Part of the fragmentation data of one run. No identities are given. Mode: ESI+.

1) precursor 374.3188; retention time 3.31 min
131.084 11
133.106 8
167.110 8
179.137 8
194.054 8
219.182 8
242.034 9
256.082 8
259.104 8
296.181 8
353.069 9
354.184 11
372.698 13
374.316 100

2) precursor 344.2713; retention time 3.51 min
109.110 3
158.069 3
160.039 3
175.097 4
208.159 3
225.850 3
260.138 3
265.142 6
277.152 3
285.072 3
324.162 4
328.273 5
329.275 4
344.270 100

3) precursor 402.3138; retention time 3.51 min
113.096 11
179.041 10
206.091 9
210.116 11
255.035 8
290.881 9
293.177 8
294.945 9
311.099 11
317.057 10
330.284 9
363.253 9
376.223 9
402.310 100

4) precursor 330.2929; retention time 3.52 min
47.002 10
147.123 8
173.138 10
174.066 8
195.126 8
199.144 11
201.124 8
205.121 8
251.122 11
268.111 7
271.253 8
328.214 12
328.266 11
330.291 100

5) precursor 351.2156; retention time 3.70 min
195.099 6
207.098 44
222.122 18
223.128 6
245.117 8
263.124 26
264.128 10
277.150 9
305.070 8
331.200 9
333.206 9
349.194 9
349.332 7
351.215 100

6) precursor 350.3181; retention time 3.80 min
133.060 1
178.137 1
203.179 2
207.097 3
223.095 1
258.119 1
296.070 2
306.076 2
308.167 2
332.307 23
333.307 8
348.193 2
348.305 6
350.318 100

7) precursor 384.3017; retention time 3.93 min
114.065 11
131.086 8
171.036 7
211.065 7
212.108 5
243.081 5
251.011 6
254.152 6
327.227 8
360.860 6
370.228 6
381.256 9
382.270 9
384.300 100

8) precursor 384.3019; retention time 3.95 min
114.066 19
187.120 9
203.176 8
208.119 11
242.099 11
309.203 10
310.949 9
313.203 11
321.093 8
333.958 9
340.148 8
382.194 8
382.271 12
384.302 100

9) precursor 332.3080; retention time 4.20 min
137.132 1
151.020 1
157.022 1
163.148 1
217.964 1
243.097 1
249.893 1
273.198 1
319.006 1
329.192 1
330.148 1
330.228 1
330.290 31
332.306 100

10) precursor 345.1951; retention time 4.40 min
136.050 4
185.140 4
193.085 4
217.083 4
217.115 4
237.114 3
249.148 4
285.126 3
307.083 3
310.847 3
321.078 4
326.238 3
343.191 7
345.195 100

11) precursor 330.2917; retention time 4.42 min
88.902 12
95.081 14
153.052 16
177.173 12
215.175 13
226.895 13
228.108 13
236.909 14
243.923 12
268.932 14
269.990 12
309.168 16
318.153 17
330.290 100

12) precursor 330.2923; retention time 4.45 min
113.098 5
133.102 5
179.022 5
198.990 5
218.072 5
233.080 6
249.145 5
257.125 5
304.229 5
307.135 5
308.906 5
315.185 5
321.178 7
330.292 100

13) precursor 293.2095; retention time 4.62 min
125.102 7
150.136 7
151.112 7
160.130 14
183.001 7
187.128 7
193.082 15
222.934 13
232.023 8
255.058 8
273.220 12
275.196 16
291.194 8
293.210 100

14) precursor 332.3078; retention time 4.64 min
111.121 3
168.061 3
214.917 3
235.141 2
237.292 2
255.064 2
271.084 3
294.211 2
313.019 2
316.023 3
319.913 2
330.226 2
330.289 13
332.306 100

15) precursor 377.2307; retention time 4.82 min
165.087 7
189.087 9
223.134 6
235.131 100
236.135 14
283.154 5
289.176 8
290.185 56
291.188 16
331.193 13
354.150 5
359.220 6
364.799 5
377.229 46

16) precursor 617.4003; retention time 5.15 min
199.119 9
211.064 9
225.073 10
264.123 9
303.154 8
309.205 13
311.117 9
329.684 9
331.185 100
332.189 11
333.206 33
353.166 8
379.027 9
503.132 9

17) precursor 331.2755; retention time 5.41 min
121.100 6
180.827 7
188.088 7
201.161 9
207.100 17
229.083 19
247.132 31
287.160 9
313.180 8
316.201 8
325.186 7
329.208 8
329.250 7
331.275 100

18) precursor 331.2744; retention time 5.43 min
133.063 9
145.025 16
159.041 12
171.112 8
206.129 10
207.098 8
217.086 17
229.081 15
247.126 12
273.139 7
295.161 8
319.095 7
329.166 10
331.274 100

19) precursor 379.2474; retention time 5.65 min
192.111 14
205.116 15
208.099 12
215.143 14
221.116 17
235.135 23
317.179 22
318.189 14
333.197 13
335.189 16
347.222 12
361.238 30
377.225 42
379.245 100

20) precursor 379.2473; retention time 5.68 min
192.108 12
235.129 25
236.139 10
249.145 20
250.158 13
251.155 11
261.147 11
279.157 13
291.157 14
313.201 10
344.231 16
361.235 33
377.228 37
379.247 100

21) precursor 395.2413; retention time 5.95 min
223.129 18
224.131 16
235.130 52
249.146 16
250.151 19
251.118 17
295.161 20
317.212 25
333.167 26
351.187 20
359.226 15
362.236 19
369.199 23
395.241 100

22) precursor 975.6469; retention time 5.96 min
223.062 22
251.095 20
267.093 16
269.106 32
333.174 48
334.176 14
339.187 12
351.185 100
357.197 24
369.195 33
545.312 26
627.388 19
645.405 13
663.409 14

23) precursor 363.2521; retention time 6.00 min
143.092 3
191.102 2
211.063 3
229.073 2
235.086 2
247.087 2
277.219 2
282.223 2
287.133 2
342.203 2
360.788 3
361.235 37
361.305 2
363.252 100

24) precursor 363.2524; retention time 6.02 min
110.041 1
155.110 1
208.800 1
259.117 1
260.140 1
261.770 1
296.883 1
301.009 1
302.233 1
314.204 1
343.231 1
353.177 1
361.235 13
363.251 100

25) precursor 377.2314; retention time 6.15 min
176.117 8
191.101 10
235.131 59
236.136 16
248.138 13
250.155 16
263.157 8
280.126 9
291.157 12
305.176 8
344.224 9
345.236 8
375.216 10
377.229 100

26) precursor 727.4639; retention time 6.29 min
232.105 6
331.177 6
363.279 8
395.226 7
396.240 8
418.224 7
442.144 6
461.228 7
493.924 7
533.460 7
549.162 7
580.953 7
706.465 6
727.455 100

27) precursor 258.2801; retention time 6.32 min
158.089 5
164.126 5
206.114 5
207.970 4
218.934 4
230.072 5
235.929 4
236.896 4
240.136 5
241.275 5
249.151 5
256.139 4
256.300 22
258.280 100

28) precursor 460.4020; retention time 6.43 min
174.079 6
213.078 5
245.205 7
253.987 8
261.049 6
277.167 6
281.117 5
309.669 5
335.194 6
344.667 6
354.225 7
358.052 8
414.772 7
460.398 100

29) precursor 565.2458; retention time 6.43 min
257.102 16
463.232 16
477.231 13
519.243 13
521.219 17
522.219 37
523.235 23
536.231 19
537.241 13
547.276 15
548.240 16
549.251 14
550.219 38
565.240 100

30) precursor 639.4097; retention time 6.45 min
165.099 3
251.179 3
257.170 3
343.080 3
359.218 3
363.216 5
363.252 3
426.257 3
427.668 3
430.484 3
437.300 3
505.323 3
531.464 3
639.407 100

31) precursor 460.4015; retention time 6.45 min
160.070 7
165.097 5
193.166 6
200.087 6
219.179 5
257.065 5
319.212 5
323.093 5
391.158 5
423.202 5
428.776 5
431.124 5
440.285 6
460.397 100

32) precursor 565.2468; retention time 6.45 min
393.216 7
397.196 7
435.220 9
449.231 7
463.219 9
519.230 8
521.213 26
522.224 11
536.241 10
547.225 9
548.254 8
550.220 25
551.217 13
565.244 100

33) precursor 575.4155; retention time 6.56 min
131.068 7
151.919 7
185.216 7
201.944 9
215.053 7
258.288 8
260.124 6
313.171 6
338.993 8
353.204 6
477.247 6
511.746 7
573.400 9
575.413 100

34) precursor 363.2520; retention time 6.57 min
113.132 3
177.083 3
181.111 3
182.950 3
220.099 3
235.137 3
250.123 3
266.821 3
267.026 4
315.153 3
315.386 3
340.662 3
361.236 9
363.250 100

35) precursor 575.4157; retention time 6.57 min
221.146 7
301.135 8
337.064 8
343.220 8
344.859 7
366.683 7
372.922 8
515.145 8
516.121 7
535.992 7
573.325 9
573.405 9
573.492 7
575.411 100

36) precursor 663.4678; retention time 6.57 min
136.920 7
195.079 9
211.072 7
214.953 7
251.103 7
253.132 9
257.108 8
335.192 10
353.196 13
415.007 8
535.264 9
552.063 9
598.868 7
663.467 100

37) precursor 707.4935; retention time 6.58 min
121.105 8
133.060 7
161.050 8
226.155 9
264.942 9
285.778 8
315.086 9
350.891 9
369.180 8
517.148 8
637.361 8
639.401 8
647.739 9
707.488 100

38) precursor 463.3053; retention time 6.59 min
111.039 6
135.061 3
156.073 3
171.062 3
184.926 3
186.084 3
221.149 3
337.159 4
352.870 3
415.117 4
440.276 3
460.403 37
461.406 23
463.301 100

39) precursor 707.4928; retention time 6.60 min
164.078 10
206.978 8
247.170 7
276.137 8
353.155 7
363.102 7
363.248 22
364.256 27
365.268 7
368.182 8
410.269 7
411.120 8
637.543 7
707.490 100

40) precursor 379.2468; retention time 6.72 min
161.098 9
177.111 15
191.108 14
194.127 19
235.133 23
289.135 10
291.158 28
292.166 12
301.082 11
359.217 9
361.246 11
377.225 29
377.321 18
379.244 100

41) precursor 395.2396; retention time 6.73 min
110.064 59
119.085 51
161.126 51
195.120 54
215.058 57
307.138 55
347.132 56
372.073 55
373.095 57
373.152 57
377.337 87
378.322 100
393.010 60
393.279 56

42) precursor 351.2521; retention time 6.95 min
126.999 53
151.093 89
163.113 60
166.920 53
188.907 49
189.134 64
194.130 54
303.227 95
305.248 48
330.133 48
331.285 48
333.300 73
333.359 54
349.174 100

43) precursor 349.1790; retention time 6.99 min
125.064 8
148.084 6
220.144 7
235.129 7
261.146 6
287.133 7
289.251 7
296.733 6
306.243 6
329.221 12
331.204 6
333.300 15
347.230 8
349.179 100

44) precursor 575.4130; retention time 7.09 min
107.051 9
161.061 14
162.014 9
189.052 9
240.914 9
258.883 10
280.021 10
301.172 9
312.872 9
339.022 10
363.246 10
390.226 11
483.047 9
575.413 100

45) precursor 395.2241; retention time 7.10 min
103.053 54
149.016 57
155.058 58
223.136 61
235.128 76
249.104 54
249.144 65
312.260 54
317.203 100
320.131 58
336.670 54
354.188 56
362.120 56
380.334 54

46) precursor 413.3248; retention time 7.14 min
98.996 10
113.026 9
138.136 9
143.090 9
223.157 12
303.154 10
311.261 12
313.129 11
321.132 11
358.226 11
375.212 10
408.875 9
411.313 14
413.323 100

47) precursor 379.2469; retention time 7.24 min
179.107 13
180.110 9
195.124 26
196.130 9
212.187 10
223.130 100
224.139 25
227.093 9
261.146 10
279.158 26
291.157 11
304.115 10
337.211 12
379.247 62

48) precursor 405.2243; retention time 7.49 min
86.123 5
194.133 8
223.132 4
235.129 20
241.127 5
303.237 6
317.170 7
319.214 5
320.230 6
337.236 100
338.238 21
339.239 6
359.217 22
360.219 18

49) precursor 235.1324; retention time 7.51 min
122.053 6
133.100 6
142.058 5
147.120 7
149.128 7
151.152 8
168.097 5
175.150 7
180.134 7
185.086 5
215.177 6
217.198 13
233.193 13
235.130 100

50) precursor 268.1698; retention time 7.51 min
139.148 12
145.973 13
171.018 12
195.070 11
195.172 11
199.063 11
203.062 11
205.122 11
211.063 25
213.156 12
239.096 22
251.200 11
251.240 15
268.169 100

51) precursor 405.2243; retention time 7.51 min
209.113 7
223.129 7
233.192 6
235.131 52
236.139 9
295.195 7
307.187 6
309.257 8
319.227 9
337.233 100
338.237 15
359.217 30
374.911 6
388.223 6

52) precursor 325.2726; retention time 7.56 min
123.118 7
155.107 8
163.152 7
220.111 6
241.146 6
255.166 6
268.170 34
303.111 7
303.210 7
307.259 8
316.217 10
316.712 7
323.255 15
325.271 100

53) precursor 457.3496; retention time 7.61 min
140.069 5
220.173 5
239.092 5
297.281 5
337.233 5
361.235 7
364.184 6
371.263 5
385.706 5
393.156 5
399.208 5
399.703 5
413.270 5
457.349 100

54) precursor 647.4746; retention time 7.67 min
156.985 7
165.084 8
235.131 29
319.222 18
331.224 10
336.191 10
337.233 100
338.239 10
347.256 8
362.931 7
500.751 6
645.351 10
645.391 12
647.477 28

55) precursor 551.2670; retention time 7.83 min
153.054 10
226.952 10
236.137 18
278.933 10
288.931 9
310.717 11
311.693 10
402.817 9
464.235 10
477.803 9
547.733 10
548.356 12
548.837 10
551.265 100

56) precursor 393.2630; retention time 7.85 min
149.034 11
234.158 22
275.162 20
325.267 8
337.233 9
345.241 24
346.242 10
347.260 11
348.294 7
363.249 11
382.706 7
391.254 8
391.296 10
393.262 100

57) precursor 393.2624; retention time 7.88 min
135.077 6
233.151 7
234.158 23
235.134 7
275.159 16
281.172 14
325.267 7
345.240 11
346.235 7
347.255 18
363.251 10
391.244 16
391.274 11
393.261 100

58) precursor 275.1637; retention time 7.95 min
49.054 4
93.071 7
125.095 6
134.906 4
135.118 5
161.127 7
163.110 5
221.152 6
231.205 6
241.198 5
245.157 5
249.219 6
259.208 9
275.162 100

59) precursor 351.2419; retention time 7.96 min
176.095 10
190.113 9
226.121 16
235.132 10
239.099 9
246.150 9
260.176 13
281.176 38
294.187 9
301.194 22
301.689 10
328.235 10
342.230 12
351.240 100

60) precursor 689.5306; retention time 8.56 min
235.131 4
263.163 2
345.241 6
346.247 3
347.255 100
348.260 23
349.267 6
363.243 4
365.266 11
366.269 2

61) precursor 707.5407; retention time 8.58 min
89.024 6
149.089 9
220.926 6
235.129 33
236.134 7
237.126 6
263.164 16
347.256 7
362.932 9
365.265 100
366.267 15
456.377 6
462.213 7
637.401 6

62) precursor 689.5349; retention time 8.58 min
135.913 3
225.162 3
226.949 3
306.047 3
331.033 3
345.240 3
347.256 100
348.258 22
349.268 10
365.152 3
365.270 7
497.305 3
601.310 3
686.378 5

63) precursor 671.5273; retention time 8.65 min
104.127 4
226.951 6
299.847 4
324.798 4
341.096 7
345.739 4
347.256 100
348.260 16
349.258 11
366.272 4
487.215 4
534.321 4
651.270 4
669.982 4

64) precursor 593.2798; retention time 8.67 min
112.994 4
226.947 3
249.150 4
250.153 7
281.134 3
458.685 3
460.227 6
460.900 3
478.263 3
517.264 4
533.254 15
590.450 5
591.373 8
593.273 100

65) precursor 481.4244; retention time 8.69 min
237.148 11
283.106 11
284.075 11
323.125 12
323.368 11
340.361 11
369.279 12
394.203 10
462.269 11
464.226 10
465.153 13
471.260 12
479.408 32
481.418 100

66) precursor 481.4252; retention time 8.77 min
220.179 3
277.107 2
321.174 3
321.234 2
416.691 3
417.061 2
436.142 2
440.346 2
442.307 2
458.241 2
463.441 3
465.187 2
479.405 71
481.421 100

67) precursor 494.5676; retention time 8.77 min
157.097 8
222.910 9
226.956 8
243.289 8
285.176 8
356.883 7
357.299 8
358.240 8
383.102 9
428.313 8
449.205 9
463.287 11
486.860 8
494.564 100

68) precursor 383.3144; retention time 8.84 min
86.972 7
255.181 7
272.123 7
295.187 20
295.243 7
301.211 7
307.131 8
313.208 15
330.334 6
332.215 15
335.283 6
342.243 6
377.293 8
383.313 100

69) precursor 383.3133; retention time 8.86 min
117.086 5
239.236 5
295.189 19
296.197 9
309.165 5
313.205 11
331.216 11
332.223 5
341.246 5
353.663 5
360.249 9
364.202 5
381.246 7
383.314 100

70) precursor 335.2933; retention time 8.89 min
131.091 7
137.134 9
154.019 8
189.063 8
225.103 7
235.128 9
239.239 8
257.249 8
285.217 10
294.228 18
331.213 8
333.245 9
333.349 8
335.292 100

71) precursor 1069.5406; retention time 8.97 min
111.117 6
165.089 6
311.264 6
534.251 10
535.269 100
535.780 5
536.271 57
537.281 21
538.279 10
573.126 6
579.227 7
580.241 6
679.961 7
1067.693 8

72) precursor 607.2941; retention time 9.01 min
226.948 3
313.268 3
447.222 3
448.217 3
460.221 4
489.225 3
489.269 3
505.224 3
533.255 14
534.256 8
535.272 11
537.288 3
550.252 5
607.290 100

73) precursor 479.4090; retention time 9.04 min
207.098 2
213.130 2
228.035 2
300.108 2
319.123 2
351.115 2
364.734 2
389.887 3
440.982 3
460.234 2
476.389 3
477.326 3
477.392 6
479.406 100

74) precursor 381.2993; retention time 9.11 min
109.101 5
179.059 4
239.232 3
276.918 3
313.205 5
332.211 3
343.076 4
345.928 4
367.747 4
373.279 4
377.343 4
378.148 4
379.242 4
381.298 100

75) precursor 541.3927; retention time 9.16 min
325.139 3
334.836 3
337.855 3
359.070 3
409.157 3
412.744 3
461.406 4
476.171 3
480.788 3
482.400 3
519.828 3
539.294 2
539.375 6
541.390 100

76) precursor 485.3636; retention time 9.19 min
211.064 7
270.308 7
288.931 12
323.254 8
352.891 7
366.238 6
366.683 9
373.722 8
406.713 8
455.091 6
470.250 7
477.172 7
482.525 10
485.363 100

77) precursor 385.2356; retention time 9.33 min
101.080 8
125.130 9
127.111 8
207.210 9
237.160 8
315.227 26
316.228 10
341.264 10
354.715 9
367.384 8
382.430 12
383.314 10
383.445 9
385.231 100

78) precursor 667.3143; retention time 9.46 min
158.964 8
203.082 9
226.949 14
280.117 9
377.281 8
430.918 9
565.244 27
566.251 25
568.250 9
621.291 11
626.848 8
664.428 9
664.933 12
667.311 100

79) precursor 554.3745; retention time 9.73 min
115.111 7
158.958 7
177.107 7
238.907 7
362.928 7
473.289 7
518.317 8
518.825 7
534.284 10
543.882 8
551.414 8
551.895 7
552.705 7
554.374 100

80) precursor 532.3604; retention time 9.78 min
158.958 10
226.944 10
227.948 11
228.974 10
279.251 10
395.226 10
483.978 12
496.812 14
529.358 10
529.867 11
529.935 11
530.371 14
530.407 12
532.361 100

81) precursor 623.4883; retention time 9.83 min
158.009 6
177.126 6
374.199 6
463.348 10
475.339 7
484.255 6
542.417 6
549.396 10
582.350 6
620.430 14
620.921 10
621.405 6
621.446 9
623.488 100

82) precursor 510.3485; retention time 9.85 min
140.896 4
185.145 5
214.160 5
242.912 5
306.900 5
411.252 4
442.866 4
476.289 4
476.802 5
508.320 6
508.439 5
508.580 65
508.809 5
510.344 100

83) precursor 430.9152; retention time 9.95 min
124.080 6
147.081 5
158.965 16
166.090 5
226.194 6
226.952 100
230.885 7
320.870 9
363.189 5
368.790 5
394.657 5
428.311 6
429.316 11
429.373 7

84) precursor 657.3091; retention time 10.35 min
121.019 6
177.128 7
184.891 9
294.942 6
311.349 5
382.838 6
447.779 5
457.842 6
469.204 8
524.820 7
539.231 13
540.258 8
585.292 7
657.303 100

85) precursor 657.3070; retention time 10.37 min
216.927 9
226.951 13
252.877 11
278.992 6
284.894 6
294.928 5
359.269 5
456.837 6
522.830 8
524.821 11
586.289 6
653.305 5
654.585 5
657.303 100

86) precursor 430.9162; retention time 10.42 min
74.979 3
143.090 3
152.142 3
158.964 12
172.113 3
184.887 4
226.952 100
227.955 3
228.961 5
294.936 5
362.927 5
411.368 4
429.314 4
429.373 29

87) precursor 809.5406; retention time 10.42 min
226.951 20
301.093 22
313.273 14
373.108 24
497.309 63
655.396 15
676.769 13
721.446 62
722.447 24
723.495 14
791.543 15
792.536 13
807.539 13
809.533 100

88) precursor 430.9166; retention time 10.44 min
144.082 4
158.964 24
175.109 8
185.127 6
226.953 100
227.952 8
271.206 4
294.935 4
320.865 5
362.924 5
411.372 4
429.253 5
429.316 6
429.374 61

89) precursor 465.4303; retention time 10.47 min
158.966 1
175.103 1
184.891 1
192.094 1
215.257 1
220.933 1
226.954 4
227.961 1
294.779 1
312.668 1
362.947 1
391.202 1
463.409 1
465.429 100

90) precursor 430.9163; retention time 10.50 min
90.978 9
123.132 6
137.131 6
158.959 12
184.883 10
223.050 6
226.950 100
250.895 10
252.880 9
362.928 14
362.969 7
413.245 6
429.328 13
429.366 10

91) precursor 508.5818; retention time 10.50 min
226.951 7
229.161 7
256.298 6
257.294 7
259.845 7
372.976 6
404.744 10
428.372 7
431.351 7
472.298 7
475.265 7
505.363 9
506.553 10
508.579 100

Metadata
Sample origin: Cyanobacteria
MS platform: maXis
Preparation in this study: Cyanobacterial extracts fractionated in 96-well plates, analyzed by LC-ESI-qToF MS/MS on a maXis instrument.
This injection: method: LC-ESI-qToF MS/MS, maXis
Dataset: Cyanobacteria
